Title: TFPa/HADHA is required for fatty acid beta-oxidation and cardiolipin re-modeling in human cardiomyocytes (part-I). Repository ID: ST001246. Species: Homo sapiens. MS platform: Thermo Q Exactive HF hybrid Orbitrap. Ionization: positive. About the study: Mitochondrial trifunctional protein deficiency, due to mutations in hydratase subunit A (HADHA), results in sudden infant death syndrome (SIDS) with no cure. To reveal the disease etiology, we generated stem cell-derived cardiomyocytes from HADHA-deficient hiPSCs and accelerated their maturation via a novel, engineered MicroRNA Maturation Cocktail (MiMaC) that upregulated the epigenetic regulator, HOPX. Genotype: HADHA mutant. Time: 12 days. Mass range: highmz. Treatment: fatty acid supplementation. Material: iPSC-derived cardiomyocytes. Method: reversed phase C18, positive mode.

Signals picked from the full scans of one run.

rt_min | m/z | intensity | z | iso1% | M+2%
6.33 | 1370.771 | 4.1e4 | 1 | 98 | -
6.33 | 1699.106 | 4.0e4 | - | - | -
6.33 | 1710.602 | 3.8e4 | 2 | 152 | -
6.33 | 1440.465 | 3.7e4 | 2 | 145 | -
6.33 | 1303.795 | 1.8e5 | 1 | 75 | -
6.33 | 1700.103 | 9.0e4 | 2 | 107 | -
6.33 | 1389.126 | 7.0e4 | 1 | 92 | 51
6.33 | 1260.032 | 6.6e4 | 1 | 86 | -
6.33 | 1319.763 | 5.9e4 | 1 | 59 | -
6.33 | 1691.117 | 5.4e4 | - | - | -
6.33 | 1684.095 | 5.2e4 | - | - | -
6.33 | 1708.090 | 4.8e4 | - | - | -
6.33 | 1696.600 | 4.7e4 | 1 | 113 | -
6.33 | 1688.108 | 4.7e4 | 2 | 152 | -
6.33 | 1842.760 | 4.6e4 | - | - | -
6.33 | 1686.608 | 4.5e4 | 2 | 138 | -
6.33 | 1310.898 | 4.3e4 | - | - | -
6.33 | 1306.803 | 4.2e4 | - | - | -
6.33 | 1642.112 | 3.8e4 | - | - | -
6.33 | 1450.961 | 3.7e4 | 1 | 80 | 90
6.33 | 1456.974 | 6.3e4 | 2 | 155 | -
6.33 | 1621.126 | 5.9e4 | 1 | 87 | 70
6.33 | 1819.769 | 3.8e4 | 1 | 102 | -
6.33 | 1856.783 | 3.7e4 | - | - | -
6.33 | 1432.980 | 3.7e4 | 1 | 100 | -
6.33 | 1679.626 | 4.6e4 | - | - | -
6.33 | 1467.968 | 4.4e4 | 2 | 124 | -
6.33 | 1846.764 | 4.2e4 | - | - | -
6.34 | 1445.979 | 8.6e4 | 2 | 135 | -
6.34 | 1845.268 | 5.2e4 | 1 | 70 | -
6.34 | 1843.765 | 4.1e4 | 1 | 153 | 94
6.34 | 1432.488 | 3.9e4 | - | - | -
6.35 | 1847.768 | 9.0e4 | 1 | 36 | 36
6.35 | 1824.779 | 7.8e4 | 2 | 188 | -
6.35 | 1520.208 | 4.6e4 | 1 | 83 | -
6.35 | 1832.775 | 4.5e4 | 2 | 150 | -
6.36 | 1550.188 | 3.2e5 | 1 | 107 | -
6.36 | 1598.131 | 2.7e5 | 1 | 103 | -
6.36 | 1588.258 | 2.3e5 | 1 | 94 | 50
6.36 | 1573.169 | 1.2e5 | - | - | -
6.36 | 1434.990 | 8.6e4 | 2 | 151 | -
6.36 | 1601.641 | 8.3e4 | - | - | -
6.36 | 1544.188 | 7.7e4 | 1 | 69 | -
6.36 | 1574.657 | 6.3e4 | 1 | 71 | -
6.36 | 1496.240 | 6.1e4 | 1 | 91 | -
6.36 | 1593.267 | 5.8e4 | - | - | -
6.36 | 1821.289 | 4.1e4 | 2 | 131 | -
6.36 | 1813.786 | 3.8e4 | 2 | 145 | -
6.37 | 1574.151 | 4.1e5 | - | - | -
6.37 | 1526.153 | 3.4e5 | 1 | 89 | -
6.37 | 1537.172 | 2.5e5 | 1 | 50 | 18
6.37 | 1961.456 | 2.0e5 | 1 | 100 | -
6.37 | 1984.943 | 1.9e5 | - | - | -
6.37 | 1590.157 | 1.7e5 | - | - | -
6.37 | 1991.941 | 1.5e5 | - | - | -
6.37 | 1624.248 | 1.4e5 | - | - | -
6.37 | 1596.129 | 1.3e5 | - | - | -
6.37 | 1570.122 | 1.3e5 | - | - | -
6.37 | 1578.655 | 1.2e5 | 1 | 123 | -
6.37 | 1957.457 | 1.2e5 | 1 | 84 | -
6.37 | 1559.154 | 1.2e5 | - | - | -
6.37 | 1569.202 | 1.1e5 | - | - | -
6.37 | 1990.441 | 1.1e5 | 1 | 115 | -
6.37 | 1986.449 | 9.5e4 | 1 | 73 | -
6.37 | 1566.665 | 9.3e4 | 1 | 84 | 52
6.37 | 1998.945 | 9.1e4 | - | - | -
6.37 | 1977.436 | 9.0e4 | 2 | 129 | -
6.37 | 1975.449 | 8.3e4 | - | - | -
6.37 | 1598.621 | 7.1e4 | - | - | -
6.37 | 1964.453 | 7.0e4 | 1 | 92 | -
6.37 | 1636.229 | 6.8e4 | 1 | 97 | -
6.37 | 1233.385 | 5.3e4 | - | - | -
6.37 | 1621.677 | 5.1e4 | - | - | -
6.37 | 1651.213 | 4.6e4 | - | - | -
6.37 | 1515.154 | 4.4e4 | 1 | 84 | 52
6.37 | 1953.953 | 4.3e4 | 1 | 101 | -
6.37 | 1628.228 | 4.2e4 | - | - | -
6.37 | 1642.714 | 4.0e4 | - | - | -
6.37 | 1950.955 | 3.9e4 | 1 | 110 | -
6.37 | 1944.454 | 3.9e4 | - | - | -
6.37 | 1633.129 | 3.8e4 | - | - | -
6.37 | 1803.800 | 3.8e4 | - | - | -
6.37 | 1613.693 | 1.8e5 | - | - | -
6.37 | 1971.945 | 1.8e5 | - | - | -
6.37 | 1969.451 | 1.7e5 | 1 | 99 | -
6.37 | 1590.647 | 1.4e5 | 1 | 95 | -
6.37 | 1957.956 | 1.2e5 | - | - | -
6.37 | 1979.439 | 1.2e5 | 1 | 136 | -
6.37 | 1592.143 | 1.2e5 | 1 | 157 | -
6.37 | 1602.176 | 1.1e5 | - | - | -
6.37 | 1965.942 | 7.2e4 | 1 | 124 | -
6.37 | 1955.437 | 6.9e4 | 2 | 120 | -
6.37 | 1533.137 | 5.3e4 | - | - | -
6.37 | 1636.211 | 5.3e4 | 1 | 126 | -
6.37 | 1559.935 | 5.1e4 | 1 | 121 | -
6.37 | 1628.648 | 4.7e4 | - | - | -
6.37 | 1200.849 | 4.5e4 | - | - | -
6.37 | 1607.667 | 4.3e4 | - | - | -
6.37 | 1646.649 | 4.1e4 | - | - | -
6.37 | 1946.944 | 4.1e4 | 1 | 118 | -
6.37 | 1585.644 | 4.0e4 | 1 | 115 | -
6.37 | 1558.657 | 3.8e4 | - | - | -
6.38 | 1680.287 | 3.4e5 | 1 | 108 | 56
6.38 | 1961.957 | 2.3e5 | 1 | 67 | 36
6.38 | 1612.693 | 2.1e5 | 2 | 125 | -
6.38 | 1555.224 | 2.0e5 | 1 | 34 | -
6.38 | 1612.220 | 1.5e5 | - | - | -
6.38 | 1623.681 | 1.5e5 | 1 | 77 | -
6.38 | 1609.181 | 1.4e5 | - | - | -
6.38 | 1595.235 | 1.3e5 | 1 | 57 | -
6.38 | 1587.638 | 8.2e4 | 1 | 110 | -
6.38 | 1577.655 | 8.0e4 | - | - | -
6.38 | 1976.434 | 7.6e4 | - | - | -
6.38 | 1638.250 | 7.6e4 | 1 | 76 | -
6.38 | 1615.283 | 7.2e4 | - | - | -
6.38 | 1588.149 | 6.8e4 | 2 | 133 | -
6.38 | 1617.210 | 6.1e4 | 1 | 108 | -
6.38 | 1514.152 | 6.0e4 | - | - | -
6.38 | 1573.663 | 5.4e4 | - | - | -
6.38 | 1660.219 | 4.6e4 | 1 | 74 | -
6.38 | 1650.201 | 4.3e4 | - | - | -
6.38 | 1951.450 | 4.2e4 | - | - | -
6.38 | 1611.630 | 3.9e4 | - | - | -
6.38 | 1614.276 | 3.9e4 | - | - | -
6.38 | 1222.392 | 3.7e4 | 2 | 115 | -
6.38 | 1582.656 | 4.0e5 | 1 | 78 | 29
6.38 | 1972.948 | 3.7e5 | 1 | 69 | 32
6.38 | 1575.153 | 3.7e5 | - | - | -
6.38 | 1972.447 | 3.4e5 | 1 | 97 | 52
6.38 | 1593.647 | 3.3e5 | 1 | 61 | 30
6.38 | 1556.133 | 2.6e5 | 1 | 102 | 73
6.38 | 1601.157 | 2.1e5 | 1 | 68 | -
6.38 | 1994.932 | 2.1e5 | 1 | 58 | 40
6.38 | 1580.180 | 2.0e5 | - | - | -
6.38 | 1565.187 | 1.9e5 | - | - | -
6.38 | 1604.638 | 1.9e5 | 1 | 79 | 43
6.38 | 1981.441 | 1.8e5 | 1 | 78 | -
6.38 | 1664.197 | 1.8e5 | 1 | 109 | -
6.38 | 1668.231 | 1.7e5 | - | - | -
6.38 | 1591.155 | 1.7e5 | - | - | -
6.38 | 1968.946 | 1.6e5 | 1 | 92 | 88
6.38 | 1566.168 | 1.5e5 | 1 | 101 | -
6.38 | 1992.443 | 1.4e5 | 1 | 83 | -
6.38 | 1540.169 | 1.4e5 | 1 | 87 | 76
6.38 | 1992.941 | 1.3e5 | 1 | 80 | -
6.38 | 1978.939 | 1.3e5 | 1 | 105 | -
6.38 | 1580.645 | 1.2e5 | 1 | 60 | -
6.38 | 1956.952 | 1.2e5 | - | - | -
6.38 | 1985.947 | 1.2e5 | 1 | 76 | -
6.38 | 1625.174 | 1.2e5 | - | - | -
6.38 | 1963.460 | 1.1e5 | - | - | -
6.38 | 1569.648 | 1.1e5 | 2 | 143 | -
6.38 | 1670.239 | 9.8e4 | - | - | -
6.38 | 1958.950 | 9.3e4 | 2 | 126 | -
6.38 | 1988.427 | 9.2e4 | 1 | 111 | -
6.38 | 1988.928 | 9.1e4 | 1 | 98 | -
6.38 | 1706.303 | 9.1e4 | 1 | 91 | 62
6.38 | 1602.638 | 8.3e4 | - | - | -
6.38 | 1614.185 | 8.2e4 | - | - | -
6.38 | 1914.374 | 8.1e4 | 1 | 100 | 70
6.38 | 1635.672 | 7.3e4 | 1 | 67 | -
6.38 | 1594.237 | 6.9e4 | - | - | -
6.38 | 1634.196 | 6.8e4 | 1 | 133 | -
6.38 | 1599.645 | 6.5e4 | - | - | -
6.38 | 1561.415 | 6.4e4 | - | - | -
6.38 | 1565.644 | 6.3e4 | - | - | -
6.38 | 1620.671 | 5.9e4 | - | - | -
6.38 | 1617.641 | 5.6e4 | - | - | -
6.38 | 1346.153 | 5.4e4 | - | - | -
6.38 | 1936.348 | 4.8e4 | 1 | 98 | 59
6.38 | 1502.188 | 4.3e4 | 1 | 96 | -
6.38 | 1667.213 | 4.3e4 | - | - | -
6.38 | 1630.623 | 4.2e4 | - | - | -
6.38 | 1943.944 | 4.2e4 | 1 | 124 | -
6.38 | 1505.096 | 4.1e4 | - | - | -
6.38 | 1211.838 | 3.9e4 | - | - | -
6.38 | 1945.459 | 3.8e4 | 2 | 139 | -
6.38 | 1626.696 | 3.7e4 | - | - | -
6.38 | 1672.265 | 3.6e4 | 1 | 138 | -
6.38 | 1615.115 | 7.2e4 | 2 | 133 | -
6.38 | 1233.888 | 7.1e4 | 2 | 76 | -
6.38 | 1966.445 | 6.7e4 | 1 | 143 | -
6.38 | 1632.148 | 4.8e4 | - | - | -
6.38 | 1610.681 | 4.6e4 | - | - | -
6.38 | 1953.444 | 4.0e4 | 1 | 87 | -
6.39 | 1594.135 | 2.7e5 | 1 | 40 | -
6.39 | 1669.233 | 1.7e5 | - | - | -
6.39 | 1597.127 | 1.3e5 | - | - | -
6.39 | 1589.644 | 1.0e5 | - | - | -
6.39 | 1634.673 | 8.5e4 | - | - | -
6.39 | 1618.111 | 8.3e4 | - | - | -
6.39 | 1610.184 | 8.3e4 | - | - | -
6.39 | 1588.174 | 8.0e4 | - | - | -
6.39 | 1345.150 | 5.7e4 | - | - | -
6.39 | 1576.645 | 5.5e4 | - | - | -
6.39 | 1244.880 | 4.4e4 | 2 | 75 | -
6.39 | 1671.244 | 4.1e4 | - | - | -
6.39 | 1214.844 | 4.0e4 | 2 | 102 | -
6.40 | 1607.147 | 2.0e5 | 1 | 67 | -
6.40 | 1581.136 | 1.3e5 | - | - | -
6.40 | 1616.630 | 7.1e4 | - | - | -
6.40 | 1600.639 | 7.0e4 | - | - | -
6.40 | 1225.336 | 5.5e4 | 2 | 110 | -
6.40 | 1666.208 | 1.1e5 | - | - | -
6.40 | 1690.216 | 3.6e4 | 1 | 106 | 76
6.40 | 1626.110 | 3.9e5 | 1 | 112 | 59
6.40 | 1624.157 | 1.4e5 | - | - | -
6.40 | 1361.865 | 1.2e5 | 1 | 71 | 46
6.40 | 1621.125 | 1.0e5 | 1 | 75 | -
6.40 | 1616.115 | 9.4e4 | 1 | 43 | -
6.40 | 1631.146 | 8.0e4 | - | - | -
6.40 | 1684.076 | 7.8e4 | 1 | 106 | -
6.40 | 1603.140 | 7.6e4 | - | - | -
6.40 | 1603.653 | 5.4e4 | - | - | -
6.40 | 1626.620 | 5.1e4 | 1 | 82 | -
6.40 | 1611.147 | 4.9e4 | 1 | 97 | -
6.40 | 1614.651 | 4.8e4 | - | - | -
6.40 | 1618.628 | 4.3e4 | - | - | -
6.40 | 1212.337 | 4.2e4 | - | - | -
6.40 | 1703.106 | 4.2e4 | 1 | 63 | 67
6.40 | 1647.668 | 4.1e4 | - | - | -
6.40 | 1633.623 | 4.1e4 | - | - | -
6.40 | 1629.625 | 3.9e4 | 2 | 185 | -
6.40 | 1695.117 | 3.6e4 | - | - | -
6.41 | 1335.851 | 7.0e4 | 1 | 69 | -
6.42 | 1619.113 | 6.7e4 | - | - | -
6.42 | 1645.123 | 6.3e4 | 1 | 92 | -
6.42 | 1614.102 | 4.2e4 | - | - | -
6.42 | 1260.033 | 3.8e4 | 1 | 86 | 46
6.44 | 1485.147 | 4.3e4 | - | - | -
6.48 | 1508.140 | 5.8e4 | 1 | 79 | -
6.48 | 1530.119 | 5.4e4 | 1 | 80 | -
6.48 | 1552.098 | 5.4e4 | 1 | 77 | 88
6.49 | 1556.136 | 6.2e4 | - | - | -
6.49 | 1578.115 | 5.8e4 | 1 | 86 | 46
6.49 | 1456.112 | 6.0e4 | 1 | 79 | 48
6.49 | 1289.846 | 5.8e4 | 1 | 74 | -
6.49 | 1500.073 | 4.9e4 | 1 | 99 | 44
6.49 | 1478.092 | 4.5e4 | 1 | 92 | -
6.49 | 1534.158 | 9.4e4 | 1 | 89 | -
6.49 | 1434.129 | 6.1e4 | 1 | 91 | 44
6.49 | 1557.144 | 6.0e4 | - | - | -
6.49 | 1373.869 | 4.0e4 | 1 | 93 | 40
6.50 | 1533.145 | 4.7e4 | - | - | -
6.50 | 1513.181 | 9.2e4 | 1 | 57 | -
6.50 | 1526.086 | 6.1e4 | 1 | 89 | -
6.50 | 1646.166 | 4.1e4 | 1 | 88 | 54
6.50 | 1347.853 | 1.4e5 | 1 | 82 | 37
6.50 | 1639.249 | 1.1e5 | - | - | -
6.50 | 1480.197 | 9.3e4 | 1 | 106 | -
6.50 | 1504.104 | 6.8e4 | 1 | 108 | -
6.51 | 1561.196 | 1.1e5 | 1 | 101 | 86
6.51 | 1240.419 | 5.5e4 | 2 | 179 | -
6.51 | 1237.460 | 5.3e4 | 2 | 114 | -
6.51 | 1574.715 | 4.3e4 | - | - | -
6.51 | 1651.208 | 4.1e4 | - | - | -
6.51 | 1270.400 | 3.8e4 | - | - | -
6.52 | 1587.216 | 4.6e5 | 1 | 111 | 60
6.52 | 1617.269 | 2.9e5 | - | - | -
6.52 | 1663.354 | 2.3e5 | 1 | 98 | -
6.52 | 1211.441 | 1.6e5 | 2 | 127 | -
6.52 | 1512.174 | 1.2e5 | - | - | -
6.52 | 1482.120 | 1.2e5 | 1 | 89 | 55
6.52 | 1576.732 | 1.1e5 | 1 | 92 | 53
6.52 | 1587.736 | 9.8e4 | - | - | -
6.52 | 1602.752 | 8.4e4 | 1 | 74 | -
6.52 | 1991.032 | 7.3e4 | - | - | -
6.52 | 1276.948 | 7.1e4 | 2 | 118 | -
6.52 | 1226.972 | 6.3e4 | - | - | -
6.52 | 1981.057 | 5.7e4 | - | - | -
6.52 | 1563.726 | 4.6e4 | 2 | 177 | -
6.52 | 1967.035 | 4.1e4 | - | - | -
6.52 | 1552.731 | 3.8e4 | - | - | -
6.52 | 1655.231 | 3.4e5 | 1 | 129 | 79
6.52 | 1270.984 | 2.0e5 | 2 | 167 | -
6.52 | 1611.739 | 1.9e5 | 1 | 82 | -
6.52 | 1565.735 | 1.3e5 | 1 | 88 | -
6.52 | 1707.304 | 1.3e5 | - | - | -
6.52 | 1621.729 | 1.1e5 | 1 | 90 | -
6.52 | 1572.127 | 1.0e5 | 1 | 95 | 33
6.52 | 1626.691 | 7.1e4 | - | - | -
6.52 | 1964.525 | 6.9e4 | 1 | 95 | -
6.52 | 1660.768 | 6.8e4 | 2 | 154 | -
6.52 | 1976.535 | 6.8e4 | - | - | -
6.52 | 1683.266 | 6.6e4 | - | - | -
6.52 | 1976.020 | 6.2e4 | - | - | -
6.52 | 1284.494 | 5.6e4 | 2 | 162 | -
6.52 | 1965.023 | 5.4e4 | 2 | 122 | -
6.52 | 1991.522 | 5.2e4 | - | - | -
6.52 | 1558.693 | 4.5e4 | - | - | -
6.52 | 1299.964 | 4.1e4 | 2 | 172 | -
6.52 | 1559.159 | 4.1e4 | - | - | -
6.52 | 1569.690 | 4.1e4 | - | - | -
6.53 | 1606.791 | 3.4e5 | 2 | 174 | -
6.53 | 1599.750 | 3.3e5 | 1 | 82 | 35
6.53 | 1245.957 | 2.8e5 | 2 | 80 | -
6.53 | 1460.140 | 2.5e5 | 1 | 104 | 53
6.53 | 1591.250 | 2.5e5 | 1 | 88 | -
6.53 | 1550.147 | 2.4e5 | 1 | 109 | 56
6.53 | 1539.219 | 2.2e5 | 1 | 91 | 69
6.53 | 1644.755 | 2.2e5 | 1 | 69 | 57
6.53 | 1645.259 | 2.1e5 | - | - | -
6.53 | 1807.394 | 1.6e5 | 1 | 112 | 61
6.53 | 1681.775 | 1.3e5 | - | - | -
6.53 | 1972.577 | 1.3e5 | - | - | -
6.53 | 1677.324 | 1.2e5 | 2 | 150 | -
6.53 | 1998.551 | 1.2e5 | 1 | 77 | -
6.53 | 1983.078 | 1.2e5 | 1 | 106 | -
6.53 | 1647.266 | 1.1e5 | 2 | 120 | -
6.53 | 1679.819 | 9.9e4 | - | - | -
6.53 | 1267.863 | 9.7e4 | - | - | -
6.53 | 1247.982 | 9.5e4 | 2 | 75 | -
6.53 | 1268.477 | 9.1e4 | 2 | 121 | -
6.53 | 1301.973 | 8.0e4 | - | - | -
6.53 | 1689.349 | 7.1e4 | - | - | -
6.53 | 1208.430 | 7.1e4 | 2 | 117 | -
6.53 | 1231.949 | 7.0e4 | - | - | -
6.53 | 1200.449 | 6.5e4 | 2 | 172 | -
6.53 | 1598.733 | 6.5e4 | - | - | -
6.53 | 1987.539 | 6.4e4 | 2 | 151 | -
6.53 | 1325.868 | 6.4e4 | 1 | 76 | -
6.53 | 1987.048 | 6.3e4 | 1 | 155 | -
6.53 | 1676.305 | 5.3e4 | - | - | -
6.53 | 1502.156 | 5.3e4 | 1 | 77 | -
6.53 | 1216.917 | 4.8e4 | - | - | -
6.53 | 1575.725 | 3.7e4 | - | - | -
6.54 | 1517.235 | 4.9e5 | 1 | 109 | 62
6.54 | 1615.264 | 4.4e5 | - | - | -
6.54 | 1633.758 | 3.1e5 | 1 | 75 | -
6.54 | 1594.788 | 3.0e5 | 2 | 207 | -
6.54 | 1617.798 | 2.8e5 | 2 | 178 | -
6.54 | 1651.796 | 2.7e5 | - | - | -
6.54 | 1234.463 | 2.4e5 | 2 | 129 | -
6.54 | 1680.350 | 2.3e5 | - | - | -
6.54 | 1573.258 | 2.0e5 | - | - | -
6.54 | 1610.238 | 2.0e5 | 2 | 111 | -
6.54 | 1618.172 | 1.9e5 | 1 | 127 | 46
6.54 | 1554.181 | 1.6e5 | - | - | -
6.54 | 1604.777 | 1.4e5 | 1 | 141 | -
6.54 | 1276.491 | 1.4e5 | - | - | -
6.54 | 1983.587 | 1.4e5 | 1 | 113 | 75
6.54 | 1705.360 | 1.4e5 | 1 | 99 | -
6.54 | 1972.080 | 1.3e5 | 1 | 80 | -
6.54 | 1247.474 | 1.3e5 | 1 | 53 | -
6.54 | 1581.262 | 1.3e5 | 1 | 93 | -
6.54 | 1588.759 | 1.3e5 | 1 | 68 | 52
6.54 | 1999.056 | 1.2e5 | - | - | -
6.54 | 1583.797 | 1.2e5 | 2 | 143 | -
6.54 | 1586.740 | 1.1e5 | - | - | -
6.54 | 1998.081 | 1.1e5 | - | - | -
6.54 | 1238.997 | 1.0e5 | 2 | 155 | -
6.54 | 1626.761 | 9.9e4 | - | - | -
6.54 | 1510.157 | 9.1e4 | 1 | 110 | -
6.54 | 1991.152 | 8.9e4 | 1 | 75 | -
6.54 | 1961.587 | 7.7e4 | - | - | -
6.54 | 1486.159 | 7.6e4 | 1 | 84 | 56
6.54 | 1915.211 | 7.1e4 | - | - | -
6.54 | 1992.566 | 7.0e4 | 2 | 141 | -
6.54 | 1558.177 | 7.0e4 | - | - | -
6.54 | 1250.422 | 6.9e4 | 2 | 90 | -
6.54 | 1280.960 | 6.5e4 | - | - | -
6.54 | 1982.070 | 6.2e4 | - | - | -
6.54 | 1991.637 | 5.7e4 | - | - | -
6.54 | 1667.329 | 5.6e4 | - | - | -
6.54 | 1910.173 | 5.2e4 | - | - | -
6.54 | 1692.337 | 5.1e4 | - | - | -
6.54 | 1959.559 | 4.9e4 | - | - | -
6.54 | 1959.072 | 4.6e4 | - | - | -
6.54 | 1708.805 | 4.2e4 | - | - | -
6.54 | 1358.895 | 4.1e4 | - | - | -
6.55 | 1604.196 | 1.5e5 | 1 | 96 | 80
6.55 | 1626.610 | 1.5e5 | 1 | 117 | 61
6.55 | 1578.179 | 1.4e5 | 1 | 108 | 88
6.55 | 1656.758 | 1.2e5 | 2 | 224 | -
6.55 | 1536.173 | 1.2e5 | 1 | 88 | 71
6.55 | 1276.450 | 7.5e4 | 1 | 112 | -
6.55 | 1686.280 | 6.0e4 | - | - | -
6.55 | 1683.786 | 5.4e4 | - | - | -
6.55 | 1942.509 | 5.4e4 | - | - | -
6.56 | 1226.483 | 7.5e4 | 2 | 89 | -
6.56 | 1671.296 | 4.5e4 | - | - | -
6.57 | 1624.852 | 3.7e5 | 2 | 175 | -
6.57 | 1619.792 | 2.0e5 | 1 | 83 | -
6.57 | 1555.179 | 1.6e5 | 1 | 54 | -
6.57 | 1593.782 | 1.3e5 | - | - | -
6.57 | 1577.326 | 1.0e5 | - | - | -
6.57 | 1626.834 | 8.3e4 | - | - | -
6.57 | 1521.245 | 7.5e4 | - | - | -
6.57 | 1267.970 | 6.5e4 | - | - | -
6.57 | 1986.565 | 4.9e4 | - | - | -
6.57 | 1580.761 | 4.6e4 | 1 | 106 | -
6.57 | 1636.337 | 4.8e5 | - | - | -
6.57 | 1608.258 | 3.8e5 | - | - | -
6.57 | 1643.295 | 3.2e5 | - | - | -
6.57 | 1616.257 | 3.2e5 | - | - | -
6.57 | 1627.784 | 2.9e5 | 1 | 160 | -
6.57 | 1643.795 | 1.9e5 | - | - | -
6.57 | 1246.965 | 1.7e5 | - | - | -
6.57 | 1644.277 | 1.6e5 | - | - | -
6.57 | 1218.002 | 1.4e5 | 2 | 143 | -
